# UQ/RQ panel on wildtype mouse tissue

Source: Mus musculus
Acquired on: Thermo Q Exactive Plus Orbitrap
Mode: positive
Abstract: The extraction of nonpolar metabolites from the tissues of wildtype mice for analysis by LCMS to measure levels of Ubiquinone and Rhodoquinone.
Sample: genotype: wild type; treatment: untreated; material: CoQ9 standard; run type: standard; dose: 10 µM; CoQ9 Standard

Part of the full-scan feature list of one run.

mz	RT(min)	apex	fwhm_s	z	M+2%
817.6	8.57	8.7e3	4	-	-
969.7	8.57	7.2e3	4	-	-
857.6	8.58	1.8e4	1	-	-
614.8	8.58	1.5e4	6	-	-
646.8	8.58	1.5e4	1	-	-
714.7	8.58	1.2e4	3	-	-
645.5	8.58	1.2e4	12	-	-
773.6	8.58	1.1e4	1	-	-
849.6	8.58	7.1e3	5	-	-
957.7	8.58	9.4e3	2	-	-
628.5	8.58	2.4e4	2	-	-
638.6	8.58	1.8e4	3	1	-
656.5	8.58	9.6e3	4	-	-
764.6	8.58	7.2e3	1	-	-
682.8	8.58	7.0e3	1	-	-
696.6	8.59	2.1e4	1	-	-
661.5	8.59	1.3e4	2	-	-
782.7	8.59	1.0e4	1	-	-
846.6	8.59	1.0e4	22	-	-
684.4	8.59	9.4e3	3	-	-
798.6	8.59	8.6e3	7	-	-
604.6	8.59	1.4e4	1	-	-
744.6	8.59	9.1e3	1	-	-
641.6	8.59	7.1e3	3	-	-
841.7	8.60	1.8e4	3	-	-
657.5	8.60	9.8e3	1	-	-
765.5	8.60	9.8e3	3	-	-
662.7	8.60	9.6e3	1	-	-
816.6	8.60	9.2e3	8	-	-
843.7	8.60	8.4e3	4	-	-
643.5	8.60	8.0e3	2	-	-
818.6	8.60	7.6e3	4	-	-
676.5	8.60	7.3e3	10	-	-
800.6	8.60	8.8e3	15	-	-
836.6	8.60	8.8e3	3	-	-
784.6	8.60	8.4e3	3	-	-
682.8	8.60	8.3e3	2	-	-
850.7	8.60	7.9e3	2	-	-
668.6	8.60	2.7e4	2	-	-
697.7	8.60	1.2e4	2	-	-
744.6	8.61	8.8e3	1	-	-
644.5	8.61	2.4e4	10	-	-
833.6	8.61	8.8e3	3	-	-
612.6	8.61	3.1e4	1	-	-
639.4	8.61	2.2e4	85	-	-
752.5	8.61	2.0e4	61	-	-
857.7	8.61	1.5e4	4	-	-
730.6	8.61	1.4e4	2	-	-
646.8	8.61	1.2e4	3	-	-
659.5	8.61	1.2e4	3	-	-
716.7	8.61	7.6e3	5	-	-
714.7	8.61	1.2e4	1	-	-
698.8	8.61	1.1e4	2	-	-
959.7	8.61	9.4e3	13	-	-
662.7	8.61	9.1e3	2	-	-
815.6	8.61	9.1e3	6	-	-
820.6	8.61	8.0e3	2	-	-
657.5	8.62	1.1e4	1	-	-
704.5	8.62	1.1e4	22	-	-
632.7	8.62	9.7e3	5	-	-
617.6	8.62	9.3e3	2	1	-
684.4	8.62	9.1e3	2	-	-
764.6	8.62	8.7e3	4	-	-
668.6	8.62	2.7e4	1	-	-
851.6	8.62	9.8e3	7	-	-
700.6	8.62	9.7e3	3	-	-
782.7	8.62	9.0e3	2	-	-
973.7	8.62	7.8e3	2	-	-
771.6	8.62	7.6e3	3	-	-
971.7	8.62	7.4e3	3	-	-
769.6	8.62	9.9e3	3	-	-
845.6	8.62	8.6e3	3	-	-
667.6	8.62	7.7e3	5	-	-
639.6	8.62	8.3e3	2	-	-
613.6	8.63	1.6e4	4	-	-
610.6	8.63	1.6e4	3	-	-
657.5	8.63	1.1e4	2	-	-
611.4	8.63	1.1e4	1	-	-
946.7	8.63	9.9e3	3	-	-
738.5	8.63	8.7e3	14	-	-
773.6	8.63	1.2e4	4	-	-
840.7	8.63	1.2e4	5	-	-
714.7	8.63	1.1e4	2	-	-
682.8	8.63	9.4e3	1	-	-
790.6	8.63	9.2e3	5	-	-
730.6	8.63	9.2e3	4	-	-
829.6	8.64	9.6e3	6	-	-
659.5	8.64	1.1e4	1	-	-
610.6	8.65	1.6e4	2	-	-
698.8	8.65	1.3e4	3	-	-
730.7	8.65	1.0e4	2	1	-
682.8	8.65	1.0e4	1	-	-
794.6	8.65	7.9e3	12	-	-
668.6	8.65	2.5e4	2	1	-
656.5	8.65	8.9e3	3	-	-
604.6	8.65	1.4e4	1	-	-
684.4	8.65	9.3e3	1	-	-
643.5	8.65	8.5e3	5	-	-
638.6	8.65	2.2e4	7	1	-
646.8	8.65	1.3e4	1	-	-
